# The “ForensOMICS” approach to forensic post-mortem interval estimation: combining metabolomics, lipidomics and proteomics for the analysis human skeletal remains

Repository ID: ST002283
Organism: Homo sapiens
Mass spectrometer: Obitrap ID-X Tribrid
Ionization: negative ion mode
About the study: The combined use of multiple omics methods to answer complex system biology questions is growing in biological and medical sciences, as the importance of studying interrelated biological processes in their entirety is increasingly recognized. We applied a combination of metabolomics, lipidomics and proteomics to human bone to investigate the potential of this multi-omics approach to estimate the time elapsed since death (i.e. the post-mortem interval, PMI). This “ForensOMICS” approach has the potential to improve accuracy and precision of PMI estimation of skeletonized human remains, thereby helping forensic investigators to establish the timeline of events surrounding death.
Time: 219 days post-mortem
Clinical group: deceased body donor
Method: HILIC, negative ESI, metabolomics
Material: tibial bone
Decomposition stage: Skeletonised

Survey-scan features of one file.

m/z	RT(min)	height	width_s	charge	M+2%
838.674	8.75	5.8e4	5	1	-
954.812	8.75	3.5e4	6	-	-
591.533	8.75	3.5e4	5	-	-
775.598	8.75	2.8e4	5	-	-
720.567	8.76	4.3e4	10	-	-
789.473	8.76	3.7e4	22	-	-
699.612	8.76	3.2e4	3	1	-
494.203	8.76	2.9e4	3	-	-
491.248	8.76	2.7e4	11	-	-
777.591	8.77	3.3e4	20	-	-
897.588	8.77	2.8e4	3	-	-
829.601	8.78	1.2e5	6	1	-
719.564	8.78	5.7e4	11	-	-
565.517	8.78	3.1e4	5	-	-
914.604	8.79	4.6e4	9	1	-
746.568	8.79	3.8e4	6	-	-
741.589	8.79	3.7e4	4	-	-
797.678	8.79	3.2e4	11	1	-
642.565	8.79	3.0e4	5	-	-
688.587	8.79	2.7e4	8	-	-
732.588	8.80	6.3e4	5	-	-
700.583	8.80	4.0e4	5	-	-
731.329	8.81	3.0e4	20	-	-
742.618	8.81	7.8e4	6	1	-
798.423	8.81	5.7e4	24	-	-
751.407	8.81	5.7e4	45	-	-
1085.717	8.81	5.6e4	7	1	-
803.587	8.81	4.1e4	10	-	-
893.663	8.81	4.0e4	6	-	-
1060.823	8.81	3.1e4	7	-	-
846.664	8.82	1.1e5	5	1	23
629.545	8.82	6.7e4	7	1	-
726.532	8.82	5.1e4	5	1	-
680.542	8.82	3.0e4	4	-	-
799.666	8.83	4.0e4	5	-	-
377.242	8.83	3.4e4	36	-	-
1016.721	8.86	1.1e5	5	1	80
599.526	8.86	9.4e4	5	1	38
723.532	8.86	5.5e4	4	1	-
825.621	8.86	5.3e4	8	1	-
672.567	8.86	5.3e4	6	1	39
682.596	8.87	7.8e4	6	1	-
798.662	8.87	7.3e4	5	-	-
764.453	8.87	5.7e4	69	-	-
626.545	8.87	5.6e4	4	1	61
423.419	8.87	3.5e4	6	-	-
869.778	8.87	3.2e4	6	1	-
872.679	8.87	3.1e4	6	-	-
942.812	8.87	2.7e4	6	-	-
673.391	8.87	6.5e4	86	-	-
886.460	8.87	5.6e4	26	-	-
775.485	8.87	4.8e4	93	-	-
909.679	8.87	3.3e4	6	-	-
646.552	8.88	6.8e4	5	1	39
911.677	8.88	2.8e4	28	-	-
656.581	8.89	1.2e5	6	1	-
1088.731	8.89	1.1e5	6	1	28
855.617	8.90	4.9e4	4	-	-
805.511	8.90	2.8e4	22	-	-
990.705	8.91	7.2e4	5	1	-
1156.718	8.91	3.4e4	12	1	-
887.461	8.91	3.4e4	62	-	-
640.542	8.91	3.3e4	4	-	-
785.627	8.92	1.3e5	5	1	16
650.570	8.92	5.1e4	5	1	-
910.677	8.93	4.2e4	7	-	-
641.545	8.93	4.1e4	7	1	-
767.579	8.93	3.3e4	8	-	-
695.595	8.94	1.2e5	6	1	-
614.526	8.94	8.7e4	6	1	29
475.450	8.94	4.5e4	5	-	-
844.629	8.94	3.5e4	14	-	-
676.562	8.95	9.9e4	5	1	28
715.582	8.95	5.0e4	5	-	-
668.581	8.95	4.9e4	6	1	-
731.573	8.95	4.0e4	5	-	-
1069.724	8.96	9.0e4	6	1	33
654.565	8.96	8.7e4	8	1	-
644.536	8.96	6.6e4	6	-	-
1061.633	8.96	4.5e4	5	1	-
849.642	8.96	3.0e4	5	-	-
993.645	8.97	1.1e5	5	1	18
658.552	8.97	4.9e4	5	-	-
666.562	8.97	4.1e4	6	-	-
987.629	8.97	3.6e4	5	1	-
812.568	8.97	3.4e4	6	-	-
797.647	8.97	2.9e4	5	-	-
473.398	8.98	6.2e4	5	1	-
1139.745	8.98	4.7e4	6	1	-
915.630	8.98	3.7e4	4	-	-
1055.615	8.98	3.4e4	6	-	-
663.476	8.98	3.4e4	6	-	-
659.632	8.98	3.2e4	10	-	-
626.526	8.99	1.3e5	6	1	26
771.612	8.99	5.5e4	8	-	-
604.524	8.99	5.4e4	5	1	-
847.642	8.99	4.9e4	5	1	-
653.545	8.99	4.5e4	6	-	-
726.532	8.99	2.7e4	5	-	-
860.635	9.00	7.6e4	6	1	48
938.648	9.00	5.7e4	5	1	-
761.570	9.00	4.9e4	5	1	-
811.626	9.00	3.0e4	2	1	-
721.575	9.01	8.0e4	3	-	-
645.540	9.01	4.0e4	12	-	-
788.638	9.01	3.6e4	5	1	-
1033.728	9.02	1.1e5	6	1	-
765.622	9.02	9.8e4	5	1	-
858.572	9.02	3.5e4	32	1	-
676.587	9.02	2.7e4	10	-	-
743.580	9.03	6.2e4	12	1	-
752.409	9.03	4.6e4	19	-	-
1035.617	9.03	3.6e4	4	-	-
499.413	9.03	3.0e4	2	-	-
967.630	9.04	6.4e4	5	1	-
840.469	9.04	5.0e4	37	-	-
821.628	9.04	3.7e4	5	-	-
997.674	9.04	3.3e4	7	-	-
774.484	9.05	1.2e5	97	-	-
1165.761	9.05	5.5e4	5	1	39
626.570	9.05	4.9e4	7	-	-
834.618	9.05	4.3e4	5	-	-
759.610	9.05	3.5e4	17	-	-
765.454	9.05	3.5e4	51	-	-
912.639	9.05	3.1e4	2	-	-
619.525	9.06	5.2e4	5	1	-
749.584	9.06	3.5e4	6	-	-
798.601	9.07	1.5e5	5	1	-
734.586	9.07	5.2e4	9	-	-
888.674	9.07	3.8e4	8	1	-
659.632	9.07	2.9e4	3	-	-
359.261	9.07	2.8e4	51	-	-
769.627	9.07	2.7e4	6	1	-
742.617	9.08	1.3e5	5	1	-
747.607	9.08	8.3e4	5	1	-
729.623	9.08	3.6e4	5	-	-
731.544	9.08	3.4e4	6	-	-
732.588	9.09	8.0e4	5	-	-
746.519	9.09	4.4e4	5	1	-
844.593	9.10	4.3e4	3	1	-
855.617	9.10	2.7e4	4	-	-
523.507	9.11	9.0e4	6	1	-
843.616	9.11	4.5e4	12	-	-
529.459	9.11	4.2e4	7	-	-
897.739	9.11	4.1e4	5	1	-
661.516	9.11	3.6e4	3	-	-
573.450	9.11	3.0e4	4	1	-
562.821	9.11	3.0e4	13	-	-
671.545	9.11	1.2e5	5	1	-
1032.743	9.12	5.3e4	4	-	-
603.570	9.14	1.0e5	13	1	-
991.640	9.16	4.8e4	5	1	-
377.299	9.16	3.6e4	275	-	-
394.890	9.16	2.7e4	57	-	-
810.716	9.16	2.7e4	7	-	-
922.656	9.17	1.5e5	5	1	16
1102.746	9.17	7.0e4	5	1	-
763.456	9.17	6.2e4	33	-	-
924.757	9.17	3.6e4	4	-	-
978.762	9.17	3.4e4	13	-	-
800.687	9.17	2.7e4	5	-	-
668.581	9.18	6.6e4	5	-	-
658.552	9.18	5.0e4	5	1	-
923.755	9.18	3.6e4	6	-	-
616.541	9.18	2.7e4	5	-	-
626.570	9.19	4.6e4	5	1	-
629.585	9.19	4.5e4	8	-	-
990.644	9.19	4.4e4	5	-	-
841.472	9.19	4.0e4	20	-	-
838.615	9.19	4.0e4	23	-	-
740.624	9.20	1.2e5	9	1	-
696.612	9.20	1.0e5	5	1	-
859.686	9.21	1.6e5	4	1	16
762.454	9.21	8.9e4	91	-	-
686.583	9.21	7.4e4	5	1	31
832.449	9.21	4.3e4	39	-	-
669.583	9.21	3.7e4	5	-	-
797.678	9.21	2.8e4	17	1	-
896.641	9.22	6.9e4	6	1	-
785.626	9.22	4.2e4	6	-	-
818.625	9.23	1.1e5	5	1	32
964.629	9.23	2.9e4	7	-	-
646.553	9.23	2.9e4	4	-	-
812.678	9.23	2.8e4	3	-	-
640.623	9.24	5.6e4	6	1	-
670.596	9.24	3.6e4	5	-	-
809.624	9.24	3.1e4	13	-	-
833.670	9.25	6.2e4	5	-	-
997.673	9.25	5.7e4	8	1	-
779.566	9.25	3.6e4	4	-	-
652.586	9.25	3.2e4	5	-	-
874.609	9.26	7.5e4	15	-	-
901.701	9.26	5.2e4	4	-	-
861.579	9.26	4.6e4	6	1	-
732.575	9.26	3.5e4	11	-	-
777.567	9.26	3.2e4	5	-	-
729.528	9.26	3.1e4	15	-	-
565.554	9.27	6.5e4	6	1	-
758.564	9.27	6.0e4	5	1	-
793.594	9.28	1.2e5	5	1	-
